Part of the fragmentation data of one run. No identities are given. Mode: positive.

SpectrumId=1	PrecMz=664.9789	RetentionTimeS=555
peak	m/z	height
1	117.0886	457
2	183.0917	337
3	231.1941	289
4	233.1450	277
5	312.2952	301
6	321.2404	301
7	337.1066	565
8	365.1301	999
9	365.7780	313
10	429.2742	397
11	495.2610	349
12	551.3268	373
13	581.8552	349
14	656.9886	385
15	657.1617	349
16	661.4648	325
17	661.8438	313
18	662.1711	301
19	662.5292	313
20	662.5453	289
21	663.4260	445
22	663.4648	313

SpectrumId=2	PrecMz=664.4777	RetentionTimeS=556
peak	m/z	height
1	117.0894	418
2	135.0087	201
3	173.1532	767
4	175.1329	294
5	231.1905	209
6	233.1736	217
7	337.1041	356
8	353.0776	225
9	357.7989	201
10	361.2331	217
11	365.1349	573
12	365.7894	232
13	372.2285	209
14	408.2619	201
15	655.9945	999
16	658.4818	302
17	658.9875	248
18	660.9822	209
19	661.4907	426
20	662.2941	333
21	662.4438	209
22	662.5024	286

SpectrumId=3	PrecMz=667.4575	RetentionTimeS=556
peak	m/z	height
1	115.1096	163
2	117.0874	114
3	151.0717	91
4	173.1507	322
5	175.1284	95
6	212.1300	95
7	299.2382	95
8	327.1758	95
9	328.7600	95
10	337.1015	185
11	365.1357	193
12	366.1346	155
13	655.9958	185
14	656.4985	125
15	658.9706	102
16	664.1885	106
17	664.5057	999
18	664.6549	95
19	665.0107	730
20	665.0804	98
21	665.1324	102
22	665.5130	208

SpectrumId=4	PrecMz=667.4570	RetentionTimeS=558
peak	m/z	height
1	115.1102	158
2	117.0877	61
3	158.1264	47
4	173.1518	110
5	175.1303	61
6	231.1938	68
7	232.1988	92
8	233.1737	141
9	243.1713	53
10	309.2740	47
11	351.1323	47
12	366.1369	54
13	428.2985	53
14	655.9959	73
15	656.4984	88
16	656.9935	81
17	657.5083	105
18	658.4676	68
19	663.4456	46
20	664.5076	811
21	665.0110	999
22	665.5088	339

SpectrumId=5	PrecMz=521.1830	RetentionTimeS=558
peak	m/z	height
1	117.0871	500
2	175.1126	574
3	178.0925	549
4	205.1005	500
5	216.8849	524
6	216.9201	474
7	251.0374	549
8	283.1616	999
9	284.2901	649
10	337.0987	600
11	345.1266	474
12	365.1339	349
13	366.1278	500
14	479.3880	999
15	498.8527	524
16	519.3298	524

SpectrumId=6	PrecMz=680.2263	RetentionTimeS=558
peak	m/z	height
1	283.2569	21
2	337.1031	503
3	338.1030	103
4	339.1092	22
5	365.1333	999
6	366.1375	253
7	367.1440	24
8	663.4531	26
9	677.6186	22

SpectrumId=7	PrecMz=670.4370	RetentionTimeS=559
peak	m/z	height
1	115.1106	30
2	173.1495	55
3	174.1510	32
4	185.1419	29
5	233.1769	35
6	272.1900	34
7	284.8134	29
8	312.2179	33
9	359.2557	33
10	365.1320	38
11	378.9752	32
12	447.2917	32
13	658.4689	55
14	658.9865	56
15	666.4653	32
16	666.5139	43
17	666.9878	644
18	667.4883	999
19	667.5715	30
20	667.9894	439
21	668.4873	157
22	668.8171	41

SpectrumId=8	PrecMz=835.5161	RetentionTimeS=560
peak	m/z	height
1	96.0841	283
2	111.0411	283
3	187.1493	358
4	244.1552	343
5	308.8931	283
6	309.2768	492
7	311.2881	328
8	313.2729	328
9	342.9032	328
10	347.2798	313
11	410.9217	343
12	423.2036	328
13	459.2792	313
14	463.8967	328
15	464.8992	298
16	509.3169	298
17	526.3720	343
18	709.4200	999
19	710.4185	313
20	755.5543	358
21	831.5978	477
22	833.5980	343

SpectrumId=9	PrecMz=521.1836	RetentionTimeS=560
peak	m/z	height
1	106.0365	758
2	129.9880	654
3	133.1005	999
4	153.0896	758
5	163.0798	895
6	181.0957	792
7	199.1256	758
8	205.1006	895
9	217.0871	689
10	221.1603	654
11	239.1362	861
12	248.1667	723
13	270.3199	723
14	270.9806	792
15	282.9409	654
16	285.9453	654
17	351.8966	861
18	379.2851	654
19	385.2870	758
20	388.8661	792
21	479.5276	654
22	483.2703	723

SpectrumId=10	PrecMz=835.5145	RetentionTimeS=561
peak	m/z	height
1	117.0926	489
2	128.9564	688
3	243.9347	466
4	265.9477	511
5	269.7188	999
6	270.9741	466
7	309.2725	622
8	318.1124	489
9	321.2527	666
10	327.7551	511
11	328.2845	489
12	335.2955	466
13	351.2331	555
14	366.1377	511
15	479.3665	489
16	480.3290	666
17	482.9820	511
18	519.7697	489
19	582.4264	555
20	710.4171	888
21	831.5963	710
22	833.6144	511

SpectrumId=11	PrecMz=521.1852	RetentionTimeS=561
peak	m/z	height
1	105.0314	617
2	144.0850	823
3	177.1100	558
4	178.0956	588
5	201.1648	558
6	265.9672	705
7	299.9437	588
8	305.0857	676
9	311.1651	735
10	324.1692	617
11	324.2872	529
12	337.0927	735
13	365.1358	999
14	369.8045	735
15	392.7375	735
16	477.3014	500
17	479.3883	558
18	507.4064	558
19	519.4525	558

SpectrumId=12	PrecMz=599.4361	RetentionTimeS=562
peak	m/z	height
1	107.0481	56
2	145.1015	83
3	147.0786	59
4	157.0954	56
5	158.1039	59
6	163.1407	66
7	183.0997	64
8	189.1290	71
9	197.1347	68
10	198.1363	71
11	259.1667	61
12	263.8539	59
13	277.1761	76
14	295.1855	98
15	296.1913	107
16	315.2782	59
17	317.1696	110
18	338.1117	59
19	365.1308	171
20	411.3580	999
21	412.3632	479
22	413.3665	93

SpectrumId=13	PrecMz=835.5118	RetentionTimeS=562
peak	m/z	height
1	149.1304	583
2	207.0956	555
3	217.1925	639
4	251.1634	583
5	255.2413	666
6	295.1560	555
7	302.8498	555
8	324.8387	583
9	365.1301	999
10	371.0862	722
11	386.2201	583
12	473.2309	555
13	513.2898	611
14	522.3835	639
15	524.7764	583
16	543.3981	777
17	581.4140	639
18	671.4584	583
19	709.4117	888
20	832.1349	611
21	833.6228	722
22	833.7760	583

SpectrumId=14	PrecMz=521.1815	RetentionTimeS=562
peak	m/z	height
1	109.0590	451
2	147.9527	372
3	200.9560	509
4	203.1434	372
5	216.9318	451
6	224.9012	392
7	240.1548	529
8	265.9638	392
9	295.9968	451
10	323.2905	999
11	365.1329	685
12	436.7873	509
13	477.3147	744

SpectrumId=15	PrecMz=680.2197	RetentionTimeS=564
peak	m/z	height
1	177.0913	33
2	283.2608	33
3	337.1033	482
4	338.1094	140
5	339.1066	27
6	365.1334	999
7	366.1376	268
8	367.1416	32
9	368.1353	23
10	677.5350	30
11	678.6109	21

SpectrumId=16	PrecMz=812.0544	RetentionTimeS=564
peak	m/z	height
1	115.1087	163
2	117.0895	128
3	173.1531	114
4	174.1543	171
5	215.1229	66
6	231.2019	94
7	232.1953	68
8	270.2248	80
9	283.2601	408
10	284.2643	86
11	285.2650	80
12	311.2103	66
13	337.1077	88
14	365.1308	106
15	499.3455	88
16	501.3378	66
17	646.7648	66
18	808.5884	66
19	808.6861	174
20	809.6096	999
21	809.6915	146
22	810.1140	505

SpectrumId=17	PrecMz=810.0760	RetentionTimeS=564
peak	m/z	height
1	109.0984	81
2	117.0893	159
3	133.0847	85
4	173.1519	348
5	185.1337	107
6	201.1166	96
7	231.2060	85
8	256.2555	96
9	276.9034	85
10	283.1714	92
11	283.2603	999
12	284.2646	326
13	289.2281	89
14	295.2549	92
15	299.2586	85
16	309.2493	92
17	337.1011	89
18	429.2740	111
19	487.3167	89
20	657.4111	85
21	799.1184	85
22	807.6787	96

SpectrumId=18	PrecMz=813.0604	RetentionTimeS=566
peak	m/z	height
1	115.1098	130
2	116.0781	150
3	116.1145	99
4	117.0885	154
5	163.1431	99
6	173.1554	150
7	175.1290	178
8	241.1972	95
9	283.2551	261
10	284.2634	146
11	285.2663	99
12	289.2289	134
13	341.0240	99
14	389.1872	99
15	535.8973	95
16	808.6874	99
17	809.6121	999
18	810.1162	841
19	810.6144	292
20	810.6911	99
21	810.9079	118
22	811.1152	426

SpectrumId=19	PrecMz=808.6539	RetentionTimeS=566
peak	m/z	height
1	98.9187	133
2	115.1120	224
3	117.0913	114
4	173.1505	461
5	189.1426	105
6	233.1743	109
7	283.2627	999
8	284.2651	357
9	307.2655	266
10	309.2283	109
11	309.2773	138
12	337.0992	128
13	365.1342	214
14	433.2664	105
15	589.4182	105
16	613.4893	105
17	644.6529	109
18	646.1177	114
19	721.3296	109
20	806.5616	152
21	806.6523	252
22	806.8536	128

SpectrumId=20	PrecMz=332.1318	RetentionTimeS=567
peak	m/z	height
1	105.0322	175
2	106.0364	41
3	112.0482	41
4	129.9880	30
5	149.0574	999
6	150.0616	209
7	200.8573	38
8	201.8673	41
9	209.1157	49
10	245.0723	41
11	261.1512	41

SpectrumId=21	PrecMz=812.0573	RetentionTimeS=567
peak	m/z	height
1	117.0928	163
2	142.0942	90
3	173.1499	234
4	175.1309	74
5	185.1306	86
6	231.1974	131
7	283.2592	263
8	283.3187	125
9	284.2621	122
10	285.2639	77
11	291.2252	86
12	500.2700	83
13	601.4369	83
14	687.5081	74
15	808.5837	112
16	808.6873	109
17	809.6121	679
18	809.6882	314
19	810.1201	999
20	810.1942	77
21	810.3928	86
22	810.5096	115

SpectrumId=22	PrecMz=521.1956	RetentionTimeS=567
peak	m/z	height
1	98.9839	694
2	123.0405	666
3	141.1147	638
4	151.0936	527
5	177.0860	583
6	211.0915	527
7	239.1421	555
8	243.0596	555
9	250.9145	555
10	265.1440	555
11	265.1674	638
12	273.9536	555
13	282.0384	583
14	296.2909	610
15	311.1682	638
16	313.1635	583
17	337.0977	583
18	365.1362	555
19	369.8003	555
20	379.2028	389
21	380.1990	721
22	519.4052	999

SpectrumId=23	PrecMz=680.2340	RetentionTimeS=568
peak	m/z	height
1	337.1021	504
2	338.1060	116
3	339.1087	21
4	365.1334	999
5	366.1372	262
6	367.1386	29

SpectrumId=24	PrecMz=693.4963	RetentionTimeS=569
peak	m/z	height
1	115.1110	999
2	117.0906	482
3	173.1548	965
4	214.1619	465
5	269.7253	413
6	270.7058	413
7	283.2621	413
8	291.2242	448
9	353.0804	448
10	355.2538	413
11	365.1344	930
12	366.1433	430
13	379.9127	620
14	381.1152	672
15	381.9615	517
16	415.2859	430
17	551.3245	413
18	627.9686	430
19	685.0103	637
20	685.5220	810
21	690.5272	413
22	691.5064	603

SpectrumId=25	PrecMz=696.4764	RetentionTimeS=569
peak	m/z	height
1	121.0922	87
2	173.1500	203
3	195.1478	87
4	231.1994	148
5	255.2310	134
6	283.2621	101
7	337.1054	116
8	353.0772	185
9	377.1933	87
10	381.1076	156
11	381.2624	130
12	387.2747	166
13	429.2797	127
14	485.3416	123
15	660.9697	90
16	685.5331	192
17	692.8992	116
18	693.0196	105
19	693.5286	999
20	693.8849	94
21	694.0311	829
22	694.5365	485

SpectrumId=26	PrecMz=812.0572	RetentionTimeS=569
peak	m/z	height
1	98.1039	132
2	115.0012	112
3	115.1081	122
4	117.0886	188
5	173.1498	279
6	205.0807	112
7	231.1949	198
8	255.1716	127
9	283.2606	436
10	301.2225	112
11	323.2928	112
12	329.2433	127
13	334.1206	132
14	337.1025	264
15	338.0936	117
16	377.1971	157
17	507.9126	127
18	561.4211	117
19	808.6781	228
20	809.6172	684
21	809.6891	269
22	810.1142	999

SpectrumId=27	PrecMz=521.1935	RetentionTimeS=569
peak	m/z	height
1	98.9980	553
2	107.9635	404
3	177.0887	999
4	179.0867	425
5	239.1393	404
6	242.8894	425
7	263.1635	425
8	265.9575	404
9	269.1607	446
10	294.9410	489
11	331.2884	467
12	337.0971	893
13	353.0239	404
14	355.2763	446
15	360.9952	446
16	401.1786	425
17	439.7010	404
18	457.7849	531
19	478.3137	595
20	481.2707	404
21	483.3709	425
22	518.3791	404

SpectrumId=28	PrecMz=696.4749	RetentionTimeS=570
peak	m/z	height
1	115.1093	157
2	117.0886	91
3	173.1505	220
4	175.1258	50
5	217.0754	69
6	231.1937	106
7	233.1721	84
8	307.2669	65
9	308.2389	63
10	381.1010	88
11	387.2720	60
12	429.2867	60
13	685.0143	69
14	685.5196	121
15	686.0205	69
16	687.0291	48
17	687.9890	101
18	692.5153	75
19	693.5297	915
20	693.8047	48
21	694.0320	999
22	694.5303	423

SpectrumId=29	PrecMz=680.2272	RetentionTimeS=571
peak	m/z	height
1	337.1033	477
2	338.1059	74
3	365.1343	999
4	366.1389	224
5	367.1418	46

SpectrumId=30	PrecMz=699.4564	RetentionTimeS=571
peak	m/z	height
1	114.9564	52
2	115.1125	51
3	173.1528	82
4	185.1365	44
5	201.1393	44
6	233.1207	45
7	233.1705	42
8	309.2748	84
9	337.1055	56
10	365.1284	68
11	382.2606	47
12	384.7992	44
13	396.0579	42
14	430.2964	44
15	646.5427	47
16	687.4927	65
17	694.8470	44
18	696.0103	720
19	696.5130	999
20	696.5966	54
21	697.0110	650
22	697.5129	136

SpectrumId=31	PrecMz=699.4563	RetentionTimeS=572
peak	m/z	height
1	107.9593	28
2	108.0853	28
3	115.1067	40
4	173.1495	87
5	208.9193	33
6	243.1754	45
7	255.1556	40
8	272.1600	27
9	310.2738	41
10	365.1296	29
11	503.3459	30
12	601.4418	33
13	679.4731	27
14	687.9900	80
15	695.5101	38
16	696.0078	689
17	696.1136	46
18	696.5079	999
19	696.7637	29
20	697.0084	459
21	697.5101	154

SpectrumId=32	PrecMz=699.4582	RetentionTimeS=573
peak	m/z	height
1	115.1093	43
2	173.1486	82
3	231.1911	39
4	272.6950	30
5	301.2152	53
6	309.2764	80
7	329.2289	30
8	337.0967	43
9	338.1079	35
10	427.3077	45
11	487.3261	36
12	656.4081	31
13	687.4901	40
14	687.9985	38
15	689.0320	33
16	695.0204	34
17	696.0084	790
18	696.3911	44
19	696.5097	999
20	697.0096	690
21	697.5126	276
22	697.9240	35

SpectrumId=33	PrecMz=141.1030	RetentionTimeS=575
peak	m/z	height
1	98.0704	174
2	112.0851	999

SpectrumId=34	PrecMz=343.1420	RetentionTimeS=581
peak	m/z	height
1	105.0321	593
2	106.0364	93
3	121.0921	77
4	133.0843	85
5	162.1011	124
6	163.0740	999
7	164.0790	108
8	175.0810	81
9	175.9505	66
10	197.1468	93
11	205.1203	74
12	277.1880	85
13	281.1677	81
14	293.2122	81
15	341.2151	74
16	341.2693	66

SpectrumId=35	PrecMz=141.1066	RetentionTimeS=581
peak	m/z	height
1	98.0697	342
2	112.0844	999

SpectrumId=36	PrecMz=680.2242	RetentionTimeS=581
peak	m/z	height
1	178.0928	21
2	283.2727	24
3	337.1028	420
4	338.1054	93
5	365.0709	21
6	365.1331	999
7	366.1378	209
8	367.1419	70
9	368.1429	30
10	439.1922	24
11	663.4622	26
12	677.8238	22

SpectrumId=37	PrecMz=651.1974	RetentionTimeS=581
peak	m/z	height
1	115.1163	37
2	125.0978	29
3	155.0068	31
4	159.1230	27
5	183.1024	27
6	214.1559	37
7	227.1219	31
8	255.2305	37
9	256.2237	38
10	257.9259	29
11	261.1063	41
12	271.1440	29
13	281.2455	31
14	282.2489	42
15	291.1765	31
16	307.2597	33
17	324.2906	29
18	337.1044	999
19	338.1040	207
20	339.1116	107
21	377.2254	33
22	423.0847	29

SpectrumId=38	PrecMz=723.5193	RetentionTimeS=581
peak	m/z	height
1	134.0885	75
2	173.1528	159
3	175.1310	72
4	221.1896	72
5	269.7251	72
6	283.2606	153
7	284.2703	126
8	304.2283	81
9	337.1024	99
10	365.1304	81
11	381.1091	182
12	399.1897	75
13	452.0049	78
14	715.5638	69
15	720.5214	75
16	720.6339	147
17	721.0095	87
18	721.3181	999
19	721.4957	72
20	721.5377	78
21	721.5657	72
22	721.6249	81

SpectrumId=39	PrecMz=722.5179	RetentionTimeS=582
peak	m/z	height
1	173.1508	396
2	217.0810	273
3	231.1881	217
4	283.2639	575
5	291.2205	235
6	298.7429	217
7	313.1564	264
8	337.1013	640
9	345.1227	226
10	365.1369	339
11	371.9942	235
12	381.1121	509
13	407.8559	235
14	508.0688	226
15	599.2805	254
16	714.0268	226
17	714.5428	640
18	718.6071	302
19	718.8861	302
20	719.8835	283
21	720.5383	283
22	720.6386	999

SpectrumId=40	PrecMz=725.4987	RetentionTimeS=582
peak	m/z	height
1	115.1118	130
2	117.0866	146
3	173.1519	213
4	272.6980	105
5	298.7346	205
6	302.1960	109
7	337.1033	150
8	338.1015	117
9	357.7835	105
10	365.1355	171
11	381.1117	213
12	382.1087	146
13	716.5372	105
14	721.3161	167
15	721.6393	134
16	722.2396	109
17	722.3188	564
18	722.5500	752
19	723.0574	911
20	723.3251	205
21	723.4190	180
22	723.5569	999

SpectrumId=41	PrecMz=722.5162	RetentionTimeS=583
peak	m/z	height
1	173.1529	326
2	177.0896	197
3	283.2623	394
4	284.2651	242
5	337.1024	220
6	365.1405	439
7	366.2989	197
8	381.1106	227
9	381.2465	204
10	382.1020	212
11	423.9888	212
12	487.3194	273
13	569.4526	197
14	714.0383	447
15	714.5374	295
16	719.6101	265
17	720.2003	227
18	720.5109	288
19	720.6321	999

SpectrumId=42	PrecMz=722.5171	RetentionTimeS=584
peak	m/z	height
1	115.1117	754
2	117.0881	622
3	173.1517	999
4	231.1867	298
5	233.1774	780
6	283.2587	815
7	284.2641	298
8	298.7333	394
9	337.1026	464
10	365.1296	263
11	369.2486	280
12	381.1092	438
13	429.2737	298
14	714.0385	763
15	714.5426	377
16	716.5140	403
17	716.9950	272
18	717.1852	272
19	718.3565	333
20	719.4985	298
21	719.9866	272
22	720.6321	684

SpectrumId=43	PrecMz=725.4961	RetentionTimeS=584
peak	m/z	height
1	115.1107	142
2	173.1508	140
3	174.1537	73
4	231.1941	79
5	233.1711	81
6	284.2688	69
7	289.2347	59
8	330.7382	81
9	337.0993	174
10	365.1309	71
11	382.0970	65
12	619.4326	67
13	714.0347	75
14	715.0136	63
15	715.0488	69
16	721.5379	63
17	722.3183	97
18	722.5513	671
19	723.0522	999
20	723.3279	67
21	723.5491	623
22	723.6204	81

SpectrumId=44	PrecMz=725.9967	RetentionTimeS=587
peak	m/z	height
1	97.1002	50
2	115.1087	171
3	117.0881	58
4	173.1521	171
5	175.1293	44
6	231.1934	84
7	233.1688	72
8	243.1708	54
9	311.2950	41
10	337.1008	99
11	481.3820	40
12	714.0364	153
13	714.5396	58
14	715.0566	44
15	716.5050	47
16	717.0205	52
17	722.3232	61
18	722.5513	721
19	723.0501	999
20	723.3336	52
21	723.5516	591
22	724.0538	181

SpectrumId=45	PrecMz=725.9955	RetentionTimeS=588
peak	m/z	height
1	115.1089	82
2	117.0885	95
3	173.1507	227
4	175.1303	66
5	231.1922	54
6	233.1689	45
7	289.2328	45
8	291.2128	74
9	311.2248	46
10	337.1003	46
11	365.1329	79
12	369.2605	49
13	381.1070	61
14	427.3044	50
15	546.3594	54
16	714.5360	78
17	715.0228	50
18	717.0145	49
19	722.5513	739
20	723.0534	999
21	723.5526	528
22	724.0499	169

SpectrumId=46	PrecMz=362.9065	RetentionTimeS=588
peak	m/z	height
1	105.0324	579
2	106.0350	170
3	107.9666	66
4	140.0282	72
5	147.0691	63
6	147.9625	69
7	149.0576	55
8	158.9595	98
9	163.0726	999
10	164.0777	158
11	226.9497	239
12	275.9253	75
13	306.0206	75
14	343.1520	158
15	344.1547	98
16	361.2824	55
17	362.9016	58

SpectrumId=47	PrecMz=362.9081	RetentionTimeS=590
peak	m/z	height
1	105.0318	250
2	106.0345	136
3	107.9676	54
4	135.0434	62
5	158.9608	77
6	160.9693	54
7	163.0730	999
8	164.0779	187
9	226.9515	156
10	243.0991	167
11	244.0994	60
12	256.9501	60
13	309.2113	74
14	328.3061	62
15	352.1989	68

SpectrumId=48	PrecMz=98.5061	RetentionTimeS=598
peak	m/z	height
1	88.5047	88
2	89.5047	999
3	90.5041	72

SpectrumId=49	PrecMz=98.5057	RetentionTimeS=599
peak	m/z	height
1	90.0073	999

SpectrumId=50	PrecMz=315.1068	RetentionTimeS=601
peak	m/z	height
1	105.0274	429
2	105.0654	70
3	106.0308	67
4	119.8689	67
5	123.1076	67
6	131.9682	70
7	148.9293	53
8	149.0264	87
9	149.0512	999
10	150.0541	126
11	160.9769	56
12	177.0776	199
13	184.8576	59
14	196.0618	62
15	221.2209	59
16	234.9165	65
17	245.9084	53
18	266.8991	53
19	278.0001	59
20	289.8585	62
21	290.0325	132
22	312.3089	70

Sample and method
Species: Homo sapiens
Instrument: maXis
Preparation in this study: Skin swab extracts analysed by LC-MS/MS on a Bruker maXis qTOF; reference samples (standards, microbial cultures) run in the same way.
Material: skin swab
Project: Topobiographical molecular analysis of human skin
